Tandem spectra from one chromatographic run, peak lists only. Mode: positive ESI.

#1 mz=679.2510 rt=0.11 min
strong (>30%): 337.105 365.136
medium (5-30%): 338.110 366.140
weak (<5%): 367.142

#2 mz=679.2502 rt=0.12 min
strong (>30%): 337.105 365.136
medium (5-30%): 338.110 366.140
weak (<5%): 243.100 367.147

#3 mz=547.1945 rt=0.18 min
strong (>30%): 337.104
medium (5-30%): 233.078 338.108
weak (<5%): 339.114

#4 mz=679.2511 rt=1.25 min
strong (>30%): 337.105 365.136
medium (5-30%): 338.108 366.141
weak (<5%): 367.141

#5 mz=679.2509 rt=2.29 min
strong (>30%): 337.105 365.136
medium (5-30%): 338.108 366.139
weak (<5%): 367.141

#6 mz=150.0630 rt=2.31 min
strong (>30%): 105.035
medium (5-30%): 77.040 95.050 106.041

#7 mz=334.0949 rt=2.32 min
strong (>30%): 149.060
medium (5-30%): 105.034 150.064 167.069
weak (<5%): 137.061 197.008

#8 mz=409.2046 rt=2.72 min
strong (>30%): 391.192 407.185 409.202
medium (5-30%): 233.076 392.192

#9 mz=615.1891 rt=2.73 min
strong (>30%): 337.104
medium (5-30%): 301.073 338.108
weak (<5%): 303.070

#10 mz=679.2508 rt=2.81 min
strong (>30%): 337.104 365.136
medium (5-30%): 338.109 366.138
weak (<5%): 339.110 365.068 367.141

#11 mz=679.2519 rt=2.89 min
strong (>30%): 337.104 365.135
medium (5-30%): 338.108 366.139
weak (<5%): 367.142

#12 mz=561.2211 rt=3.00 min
strong (>30%): 231.053 249.063 387.132
medium (5-30%): 213.044 250.070 337.105 388.134 405.139
weak (<5%): 232.058 251.071 251.128 267.072 338.111 387.060 389.140 527.156

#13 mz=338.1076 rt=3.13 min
strong (>30%): 285.064 338.106
medium (5-30%): 249.119 323.198

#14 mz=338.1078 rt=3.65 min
strong (>30%): 170.054 197.014 336.216 338.108
medium (5-30%): 155.017 318.212

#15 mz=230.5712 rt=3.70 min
strong (>30%): 105.034 149.059 179.001 197.012 215.022
medium (5-30%): 77.039 95.050 106.037 150.063 160.990 163.027 198.015 216.025
weak (<5%): 117.000 119.003 137.012 145.017 180.003 181.038 219.014

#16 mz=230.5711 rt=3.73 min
strong (>30%): 105.034 149.059 179.001 197.011 215.022
medium (5-30%): 77.039 95.050 106.037 150.063 160.991 163.028 198.015 216.025
weak (<5%): 56.969 100.992 117.000 119.001 145.017 180.006 181.039 199.013

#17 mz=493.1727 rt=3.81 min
strong (>30%): 285.064 301.095 319.105
medium (5-30%): 151.038 179.000 181.046 185.080 197.012 215.022 233.074 249.046 267.054 281.133 281.173 283.086 283.151 285.018 286.067 302.100 303.031 491.252
weak (<5%): 105.034 160.989 214.994 251.129 257.107 263.081 267.128 273.101 275.119 279.143 283.029 303.107 305.033 320.108 493.169

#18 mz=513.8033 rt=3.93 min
strong (>30%): 133.085 177.111 233.081 305.137
medium (5-30%): 89.060 131.069 135.111 144.076 166.090 211.166 251.085 285.066 303.119 306.138 435.221 491.755 511.252 511.295

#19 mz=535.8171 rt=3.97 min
strong (>30%): 89.061 133.086 144.079 166.090 177.111 277.098 325.126 337.103 338.115 347.164 533.292
medium (5-30%): 139.046 325.163 333.060

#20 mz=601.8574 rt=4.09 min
strong (>30%): 89.061 133.085 177.112 337.104 365.135 407.060 409.056
medium (5-30%): 144.080 149.060 151.039 215.019 221.135 261.112 267.058 291.148 303.087 357.126 408.056

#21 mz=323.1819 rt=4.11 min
strong (>30%): 323.181
medium (5-30%): 105.069 107.086 135.080 181.055 215.024 249.141 321.133 321.167

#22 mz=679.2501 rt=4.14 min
strong (>30%): 337.105 365.136
medium (5-30%): 338.104 363.177 366.138
weak (<5%): 181.049 335.181 365.058 365.193 367.138 367.210

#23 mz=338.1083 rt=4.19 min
strong (>30%): 197.013 215.022 338.108
medium (5-30%): 105.032 247.080 265.095 336.181

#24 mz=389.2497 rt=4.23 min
strong (>30%): 389.250
medium (5-30%): 217.082 235.094
weak (<5%): 163.077 181.053 247.081 249.089 265.095 267.055 277.077 333.165 373.198 374.203 387.241

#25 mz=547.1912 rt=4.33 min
strong (>30%): 337.104
medium (5-30%): 233.078 335.186 338.108
weak (<5%): 234.082 339.113

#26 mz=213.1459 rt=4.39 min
strong (>30%): 105.035 149.061
medium (5-30%): 95.051 106.039 107.089 150.060
weak (<5%): 109.099

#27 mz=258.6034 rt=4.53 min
strong (>30%): 105.034 163.075 197.012 215.022
medium (5-30%): 95.050 106.037 160.992 179.001
weak (<5%): 77.040 131.002 133.017 149.014 151.027 164.077 193.016 198.010 209.068 211.029 216.021 229.039 233.032

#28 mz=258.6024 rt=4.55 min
strong (>30%): 105.034 163.075 197.012 215.022
medium (5-30%): 95.051 106.037 160.991 164.079 179.000 233.034
weak (<5%): 77.040 107.041 133.016 180.003 191.057 193.018 198.016 211.027 216.024

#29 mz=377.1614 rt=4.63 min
strong (>30%): 197.012 215.023 258.102 295.085
medium (5-30%): 105.034 160.991 179.003 191.059 197.084 206.087 209.068 216.026 277.077 296.090 313.095
weak (<5%): 136.065 145.069 149.060 157.051 173.046 198.015 198.087 233.032 255.056 259.101 289.133 314.095 319.050

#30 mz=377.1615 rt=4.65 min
strong (>30%): 197.010 215.023 258.101 295.087
medium (5-30%): 95.087 105.033 145.073 149.059 160.991 179.001 191.058 197.082 206.088 209.069 216.021 233.032 277.072 296.084 313.097 319.042 375.211
weak (<5%): 314.099 375.178

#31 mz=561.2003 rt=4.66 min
strong (>30%): 295.085 313.096 323.080 341.090
medium (5-30%): 158.117 179.002 197.012 215.023 216.024 255.056 261.109 277.074 296.090 314.098 321.168 323.149 323.185 324.082 342.093 515.193
weak (<5%): 185.134 219.051 237.044 262.107 263.078 322.171 324.192 325.077 337.099 399.109 559.248 559.297

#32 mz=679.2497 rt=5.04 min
strong (>30%): 337.104 365.136
medium (5-30%): 338.108 351.214 366.138 387.201
weak (<5%): 243.135 285.101 339.107 349.197 353.231 365.231 367.111 367.142 369.190 385.182 677.405

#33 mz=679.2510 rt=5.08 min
strong (>30%): 337.104 365.136
medium (5-30%): 338.108 366.137 367.141 385.186 387.208
weak (<5%): 351.219 353.228 367.096 367.181 387.167 677.394

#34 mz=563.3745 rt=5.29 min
strong (>30%): 563.373
medium (5-30%): 561.340
weak (<5%): 125.100 227.126 261.101 285.057 323.184 337.109 353.100 447.269 505.305 560.305 561.290

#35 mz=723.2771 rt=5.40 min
strong (>30%): 409.162
medium (5-30%): 335.219 337.105 410.167
weak (<5%): 338.101 411.171

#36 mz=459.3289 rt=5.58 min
strong (>30%): 459.328
medium (5-30%): 457.316
weak (<5%): 135.117 149.057 215.021

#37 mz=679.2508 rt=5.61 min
strong (>30%): 337.105 365.135
medium (5-30%): 338.108 366.139 385.189
weak (<5%): 351.191 363.175 367.133 677.429

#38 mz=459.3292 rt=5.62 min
strong (>30%): 459.329
medium (5-30%): 457.317
weak (<5%): 233.079 457.216

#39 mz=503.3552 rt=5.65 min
strong (>30%): 503.354
medium (5-30%): 501.282 501.336
weak (<5%): 215.021 261.107

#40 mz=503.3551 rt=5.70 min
strong (>30%): 503.354
medium (5-30%): 501.249 501.283 501.337
weak (<5%): 261.103 399.153 417.161

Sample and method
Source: Homo sapiens
Acquired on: maXis
Preparation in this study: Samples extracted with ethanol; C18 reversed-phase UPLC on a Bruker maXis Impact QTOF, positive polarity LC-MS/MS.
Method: C18 RP-UPLC maXis Impact positive mode
Clinical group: healthy late preterm infant
Material: skin swab
Repository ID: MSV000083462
